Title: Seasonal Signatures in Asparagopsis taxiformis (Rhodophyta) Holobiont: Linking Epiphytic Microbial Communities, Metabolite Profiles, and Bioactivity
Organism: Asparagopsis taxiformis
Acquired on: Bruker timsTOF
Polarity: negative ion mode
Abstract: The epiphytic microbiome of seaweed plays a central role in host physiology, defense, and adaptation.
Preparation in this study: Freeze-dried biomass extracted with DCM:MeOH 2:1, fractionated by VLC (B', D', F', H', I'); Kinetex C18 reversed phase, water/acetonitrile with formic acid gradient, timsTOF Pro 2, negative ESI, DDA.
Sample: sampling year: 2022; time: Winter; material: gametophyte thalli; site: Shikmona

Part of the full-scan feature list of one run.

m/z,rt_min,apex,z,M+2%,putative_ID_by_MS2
313.1146,0.44,1.4e5,-,-,C11H21O10-
193.0719,0.44,5.0e3,-,-,
253.0932,0.47,2.0e6,1,2,C9H17O8-
124.9915,0.47,6.5e5,1,5,
141.0170,0.47,5.8e5,-,-,
333.0196,0.47,3.7e5,1,100,
138.8753,0.47,3.1e5,-,-,
136.8776,0.47,2.3e5,-,-,
116.9725,0.47,2.2e5,1,31,
182.8252,0.47,1.4e5,-,-,
223.0205,0.47,1.3e5,1,-,
436.9256,0.47,9.1e4,1,52,
198.9758,0.47,8.4e4,1,32,
196.8340,0.47,7.5e4,-,-,
180.8272,0.47,7.3e4,-,-,
182.9502,0.47,6.9e4,-,-,
184.8230,0.47,6.8e4,-,-,
305.0237,0.47,5.8e4,-,-,
152.8838,0.47,5.5e4,-,-,
150.8868,0.47,5.5e4,-,-,
174.9313,0.47,5.2e4,-,-,
280.9791,0.47,5.2e4,-,-,
404.9872,0.47,5.2e4,-,-,
450.9342,0.47,5.0e4,-,-,
406.9842,0.47,4.9e4,-,-,
434.9275,0.47,4.8e4,-,-,
254.7928,0.47,4.6e4,-,-,
194.8364,0.47,4.2e4,-,-,
240.7838,0.47,3.6e4,-,-,
198.8313,0.47,3.3e4,-,-,
176.9284,0.47,3.3e4,-,-,
210.8426,0.47,3.2e4,-,-,
220.8785,0.47,3.1e4,-,-,
256.9347,0.47,3.0e4,-,-,
448.9365,0.47,2.9e4,-,-,
228.8978,0.47,2.9e4,-,-,
256.7901,0.47,2.8e4,-,-,
226.8999,0.47,2.7e4,-,-,
184.9471,0.47,2.6e4,-,-,
208.8456,0.47,2.5e4,-,-,
252.7955,0.47,2.5e4,-,-,
508.8927,0.47,2.5e4,-,-,
218.8805,0.47,2.4e4,-,-,
242.7815,0.47,2.3e4,-,-,
298.7425,0.47,2.3e4,-,-,
240.9092,0.47,2.3e4,-,-,
691.0266,0.47,2.2e4,-,-,
452.9316,0.47,2.2e4,-,-,
278.8375,0.47,2.1e4,-,-,
234.8873,0.47,2.1e4,-,-,
232.8903,0.47,2.0e4,-,-,
258.9317,0.47,2.0e4,-,-,
206.9948,0.47,2.0e4,-,-,
242.9253,0.47,1.9e4,-,-,
300.7402,0.47,1.9e4,-,-,
312.7515,0.47,1.8e4,-,-,
282.9761,0.47,1.8e4,-,-,
494.8843,0.47,1.7e4,-,-,
154.8809,0.47,1.7e4,-,-,
395.1175,0.47,1.7e4,-,-,
286.8565,0.47,1.7e4,-,-,
212.8397,0.47,1.6e4,-,-,
408.9815,0.47,1.6e4,-,-,
238.7860,0.47,1.5e4,-,-,
462.9460,0.47,1.5e4,-,-,
510.8900,0.47,1.4e4,-,-,
242.9062,0.47,1.4e4,-,-,
302.8819,0.47,1.4e4,-,-,
284.8586,0.47,1.2e4,-,-,
340.9354,0.47,1.2e4,-,-,
264.9537,0.47,1.1e4,-,-,
689.0286,0.47,1.1e4,-,-,
300.8841,0.47,1.1e4,-,-,
693.0248,0.47,1.1e4,-,-,
552.8428,0.47,1.1e4,-,-,
466.9404,0.47,9.9e3,-,-,
554.8395,0.47,9.7e3,-,-,
128.0355,0.47,9.3e3,-,-,
280.8347,0.47,9.0e3,-,-,
661.0854,0.47,8.8e3,-,-,
150.9335,0.47,8.8e3,-,-,
659.0877,0.47,8.0e3,-,-,
492.8863,0.47,7.8e3,-,-,
326.9269,0.47,7.4e3,-,-,
495.0090,0.47,7.2e3,-,-,
358.8227,0.47,7.0e3,-,-,
102.9570,0.47,6.9e3,-,-,
209.0046,0.47,5.7e3,-,-,
540.9570,0.47,5.4e3,-,-,
168.0338,0.47,4.3e3,-,-,
201.9912,0.47,3.7e3,-,-,
199.9930,0.47,3.5e3,-,-,
126.9051,0.50,2.0e6,-,-,
289.0702,0.50,7.9e5,1,33,
347.0288,0.50,4.5e5,1,66,
392.9759,0.50,3.6e5,1,24,
216.8332,0.50,3.2e5,-,-,
390.9781,0.50,2.8e5,1,-,
262.8216,0.50,1.7e5,-,-,
214.8353,0.50,1.7e5,-,-,
264.8196,0.50,1.6e5,-,-,
371.0730,0.50,1.2e5,1,32,
381.0057,0.50,1.0e5,1,-,
228.8332,0.50,8.6e4,-,-,
160.9221,0.50,8.4e4,-,-,
162.9201,0.50,8.1e4,-,-,
507.1937,0.50,7.8e4,1,5,C18H35O16-
647.0773,0.50,7.6e4,1,24,
601.1297,0.50,6.8e4,1,68,
645.0792,0.50,5.3e4,1,-,
351.0233,0.50,5.2e4,-,-,
226.8353,0.50,4.4e4,-,-,
230.8314,0.50,4.2e4,-,-,
128.8933,0.50,4.1e4,-,-,
470.9331,0.50,3.5e4,-,-,
429.0315,0.50,2.6e4,-,-,
160.9643,0.50,2.6e4,-,-,
565.1510,0.50,2.6e4,1,34,
172.8833,0.50,2.5e4,-,-,
482.9339,0.50,2.5e4,-,-,
518.9203,0.50,2.4e4,-,-,
516.9226,0.50,2.2e4,-,-,
106.9809,0.50,2.2e4,-,-,
170.8857,0.50,2.2e4,-,-,
415.0225,0.50,2.1e4,-,-,
417.0206,0.50,2.0e4,-,-,
276.8194,0.50,2.0e4,-,-,
274.8216,0.50,2.0e4,-,-,
322.8079,0.50,1.9e4,-,-,
244.9233,0.50,1.9e4,-,-,
468.9358,0.50,1.8e4,-,-,
453.0757,0.50,1.7e4,-,-,
431.0285,0.50,1.7e4,-,-,
286.7919,0.50,1.6e4,-,-,
543.1706,0.50,1.6e4,-,-,
274.7921,0.50,1.5e4,-,-,
208.9087,0.50,1.5e4,-,-,
129.0558,0.50,1.5e4,-,-,
174.8814,0.50,1.5e4,-,-,
438.9648,0.50,1.4e4,-,-,
589.1962,0.50,1.4e4,-,-,
277.0064,0.50,1.3e4,-,-,
243.0992,0.50,1.2e4,-,-,
110.9758,0.50,1.2e4,-,-,
474.9789,0.50,1.2e4,-,-,
112.9858,0.50,1.1e4,-,-,
288.7896,0.50,1.0e4,-,-,
366.7280,0.50,1.0e4,-,-,
472.9798,0.50,1.0e4,-,-,
103.0039,0.50,9.9e3,-,-,
605.1248,0.50,9.2e3,-,-,
320.7395,0.50,9.2e3,-,-,
469.0303,0.50,9.1e3,-,-,
587.1218,0.50,8.5e3,-,-,
166.0181,0.50,8.4e3,-,-,
589.1188,0.50,8.3e3,-,-,
705.0355,0.50,8.2e3,-,-,
428.9645,0.50,7.9e3,-,-,
671.1993,0.50,7.5e3,-,-,
611.0978,0.50,7.4e3,-,-,
379.0914,0.50,7.2e3,-,-,
174.9783,0.50,7.0e3,-,-,
152.0389,0.50,6.9e3,-,-,
609.1006,0.50,6.4e3,-,-,
703.0364,0.50,5.1e3,-,-,
497.0060,0.50,5.0e3,-,-,
149.0457,0.50,4.9e3,-,-,
669.1254,0.50,4.5e3,-,-,
210.0439,0.50,4.1e3,-,-,
148.9046,0.50,4.0e3,-,-,
291.0077,0.50,4.0e3,-,-,
122.9756,0.50,3.9e3,-,-,
184.9601,0.50,3.9e3,-,-,
496.9577,0.50,3.8e3,-,-,
317.0554,0.50,3.5e3,-,-,
172.8432,0.53,7.1e5,-,-,
218.8314,0.53,5.2e5,-,-,
220.8295,0.53,3.7e5,-,-,
170.8452,0.53,3.6e5,-,-,
174.8411,0.53,3.5e5,-,-,
266.8179,0.53,8.1e4,-,-,
579.2421,0.53,7.4e4,-,-,
533.2540,0.53,5.7e4,1,-,
531.2559,0.53,5.7e4,-,-,
418.1716,0.53,5.2e4,1,99,
311.0519,0.53,4.9e4,1,34,
310.8079,0.53,3.8e4,-,-,
374.2221,0.53,3.3e4,-,-,
466.1579,0.53,2.6e4,-,-,
121.0297,0.53,2.6e4,-,-,
487.3064,0.53,2.1e4,-,-,
134.0473,0.53,1.9e4,-,-,
356.9991,0.53,1.5e4,-,-,
355.0012,0.53,1.4e4,-,-,
287.1410,0.53,1.3e4,-,-,
299.0988,0.53,1.0e4,-,-,
152.9369,0.53,1.0e4,-,-,
130.8902,0.53,1.0e4,-,-,
154.9327,0.53,1.0e4,-,-,
369.0093,0.53,9.9e3,-,-,
623.1096,0.53,7.9e3,-,-,
529.1663,0.53,5.8e3,-,-,
298.8058,0.53,5.8e3,-,-,
312.0428,0.53,5.5e3,-,-,
438.9904,0.53,4.0e3,-,-,
426.7516,0.53,3.6e3,-,-,
335.0848,0.56,5.0e4,1,18,
192.9589,0.56,3.2e4,-,-,
417.0886,0.56,2.5e4,1,-,
176.9813,0.56,2.4e4,-,-,
299.0068,0.56,1.8e4,-,-,
283.0292,0.56,1.4e4,-,-,
178.9786,0.56,1.0e4,-,-,
194.9559,0.56,9.6e3,-,-,
274.9622,0.56,7.7e3,-,-,
236.9081,0.56,7.3e3,-,-,
258.9842,0.56,4.3e3,-,-,
575.0808,0.56,4.2e3,-,-,
351.0615,0.60,1.2e4,-,-,
411.0827,0.60,1.1e4,-,-,
275.0752,0.60,1.0e4,-,-,
433.0642,0.60,8.4e3,-,-,
143.0207,0.60,7.2e3,-,-,
217.0035,0.63,3.0e5,1,2,
201.0258,0.63,2.3e5,1,14,
174.9927,0.63,5.5e4,-,-,
359.0156,0.63,2.7e4,1,16,
159.0151,0.63,2.2e4,1,17,
202.9878,0.63,1.7e4,-,-,
374.9927,0.63,1.6e4,1,-,
343.0378,0.63,1.5e4,1,29,
317.0046,0.63,1.3e4,1,-,
157.0359,0.63,1.2e4,1,-,
187.0100,0.63,1.1e4,-,-,
132.9821,0.63,8.7e3,-,-,
220.9964,0.63,7.4e3,-,-,
301.0271,0.63,6.3e3,1,-,
344.9996,0.63,4.2e3,-,-,
173.0136,0.66,1.0e4,-,-,
332.9823,0.66,7.0e3,-,-,
141.0170,3.42,6.8e3,-,-,
288.8876,3.90,4.0e3,-,-,
194.9062,3.93,8.4e3,-,-,
156.9434,4.00,3.5e3,-,-,
222.9153,4.14,7.2e3,-,-,
328.8801,4.31,5.1e3,-,-,
451.3295,4.36,9.8e3,1,-,
569.2656,4.38,5.0e3,1,-,
394.8515,4.48,4.8e3,-,-,
426.7512,4.70,4.6e3,-,-,
564.4139,4.72,3.5e3,-,-,
242.1766,4.79,7.0e3,-,-,
414.6839,4.79,4.5e3,-,-,
365.1976,4.90,3.8e3,-,-,
181.1348,5.06,2.3e5,1,1,
154.1237,5.08,4.1e3,-,-,
329.2338,5.10,4.6e3,-,-,
349.2025,5.26,8.3e3,1,-,
261.0602,5.26,4.5e3,-,-,
240.0794,5.28,4.8e3,-,-,
221.0675,5.36,5.0e3,-,-,
450.6431,5.36,4.3e3,-,-,
239.0780,5.38,2.6e4,-,-,
448.6446,5.38,4.4e3,-,-,
440.1824,5.42,6.9e3,1,-,
418.2002,5.44,1.2e5,1,4,
157.1237,5.44,1.1e4,-,-,
309.1715,5.46,6.0e3,-,-,
293.1765,5.48,1.5e5,1,2,C17H25O4-
236.1060,5.48,4.4e4,1,-,
221.1550,5.48,2.9e4,1,-,
220.1473,5.48,1.2e4,-,-,
315.1589,5.48,7.9e3,-,-,
355.1516,5.48,4.0e3,-,-,
351.2181,5.48,4.0e3,-,-,
333.2080,5.56,9.1e3,1,-,
277.1813,5.56,5.3e3,-,-,
494.5927,5.64,1.8e4,-,-,
492.5946,5.64,1.8e4,-,-,
540.5810,5.64,1.3e4,-,-,
538.5831,5.64,9.3e3,-,-,
496.5905,5.64,8.6e3,-,-,
542.5790,5.64,8.5e3,-,-,
242.8315,5.64,3.5e3,-,-,
490.5969,5.66,9.2e3,-,-,
240.8333,5.66,7.5e3,-,-,
238.8353,5.66,3.5e3,-,-,
335.2233,5.82,4.1e3,-,-,
227.1044,6.01,5.9e3,-,-,
171.1391,6.04,5.3e3,-,-,
255.1607,6.06,3.8e3,-,-,
440.8611,6.08,3.9e3,-,-,
211.1706,6.14,5.3e3,-,-,
277.1813,6.15,4.3e5,1,2,
299.1638,6.15,5.6e3,-,-,
572.5032,6.23,6.6e3,-,-,
206.1553,6.23,6.2e3,-,-,
574.5008,6.23,4.6e3,-,-,
570.5056,6.24,4.8e3,-,-,
235.1219,6.28,3.4e4,1,-,
221.1549,6.28,1.9e4,1,-,
292.1925,6.28,1.3e4,-,-,
352.2137,6.28,3.6e3,-,-,
206.9503,6.33,1.1e4,-,-,
312.9148,6.34,5.9e3,-,-,
239.0602,6.34,4.2e3,-,-,
223.0288,6.36,9.2e3,1,-,
294.9043,6.38,9.6e3,-,-,
400.8686,6.38,8.9e3,-,-,
140.9784,6.38,4.0e3,-,-,
315.2548,6.39,5.3e3,-,-,
100.9858,6.39,4.3e3,-,-,
228.9323,6.43,1.3e4,-,-,
334.8970,6.43,1.2e4,-,-,
188.9397,6.45,2.3e4,-,-,
259.1921,6.45,4.7e3,-,-,
162.9604,6.46,3.6e3,-,-,
122.9677,6.48,8.5e3,-,-,
575.2537,6.51,7.7e3,1,-,
549.2360,6.61,1.8e4,1,-,
611.2107,6.61,8.2e3,1,-,
677.1816,6.61,4.7e3,-,-,
527.2541,6.63,1.1e5,1,-,C23H44O11S [M-H]-
571.2179,6.63,1.2e4,1,-,
317.2129,6.63,6.8e3,1,-,
445.1871,6.66,3.0e4,1,-,
265.1088,6.66,1.0e4,-,-,
771.3393,6.66,7.4e3,-,-,
145.0510,6.66,5.9e3,-,-,
425.1585,6.66,4.0e3,-,-,
421.1429,6.66,3.7e3,-,-,
455.2422,6.66,3.6e3,-,-,
385.1661,6.66,3.6e3,-,-,
265.1485,6.68,2.2e4,-,-,
367.2166,6.68,1.5e4,1,-,
297.1534,6.68,1.1e4,1,-,
334.2065,6.68,1.0e4,-,-,
337.2058,6.73,2.4e4,1,-,
601.2694,6.73,8.9e3,1,-,
263.1333,6.75,1.6e4,2,-,
295.2283,6.75,3.6e3,-,-,
553.2694,6.78,5.9e4,1,9,
575.2523,6.78,9.9e3,1,-,
291.2003,6.78,8.5e3,1,-,
597.2330,6.78,7.3e3,-,-,
711.1931,6.78,6.8e3,-,-,
269.1333,6.80,1.3e5,2,-,
529.2579,6.80,6.3e4,1,5,LPG 20:5; C26H43O9P [M-H]-
551.2399,6.80,7.2e3,-,-,
573.2215,6.80,4.3e3,-,-,
561.2544,6.83,1.8e4,1,-,
539.2727,6.83,1.5e4,1,-,
395.2442,6.83,1.2e4,-,-,
667.2190,6.83,3.6e3,-,-,
276.1411,6.85,1.1e4,2,-,
360.2223,6.85,3.8e3,-,-,
594.9647,6.88,5.0e3,-,-,
270.1411,6.90,2.0e5,2,-,
311.1692,6.90,3.6e4,1,5,
563.2700,6.90,2.8e4,1,13,
271.1408,6.90,2.4e4,2,-,
541.2877,6.90,2.4e4,1,13,
603.2632,6.90,9.9e3,-,-,
247.1705,6.90,6.6e3,-,-,
669.2343,6.90,6.2e3,-,-,
351.2217,6.96,7.2e4,1,5,
373.2038,6.96,4.7e3,-,-,
413.1961,6.96,3.5e3,-,-,
309.1747,6.98,9.7e3,-,-,
381.2319,6.98,5.1e3,-,-,
319.2280,6.98,4.5e3,-,-,
199.1706,7.03,2.6e4,-,-,
392.2483,7.03,1.0e4,-,-,
639.2418,7.03,9.3e3,1,-,
531.2732,7.03,6.2e3,-,-,
305.2163,7.03,6.0e3,-,-,
283.1492,7.03,5.2e3,-,-,
659.2700,7.03,4.5e3,1,-,
617.2785,7.03,4.3e3,-,-,
705.2126,7.03,4.1e3,-,-,
599.2493,7.06,1.9e4,1,9,
705.2939,7.06,1.1e4,1,38,
555.2854,7.09,1.3e6,1,8,
277.1490,7.09,8.3e5,2,-,
278.1487,7.09,1.0e5,2,-,
481.2578,7.09,5.2e4,1,-,LPG 16:1; C22H43O9P [M-H]-
577.2682,7.09,4.6e4,1,11,
655.2109,7.09,2.1e4,-,-,
297.2443,7.09,9.4e3,-,-,
637.2885,7.09,7.7e3,1,-,
583.1976,7.09,7.2e3,1,-,
657.2102,7.09,3.5e3,-,-,
719.3103,7.11,6.3e3,-,-,
353.2010,7.11,4.2e3,-,-,
483.2734,7.17,8.6e4,1,5,LPG 16:0; C22H45O9P [M-H]-
325.1849,7.17,3.2e4,1,-,
284.1569,7.19,4.7e5,2,-,
285.1565,7.19,6.3e4,2,-,
569.3194,7.19,5.1e4,1,12,
591.3013,7.19,3.2e4,1,14,
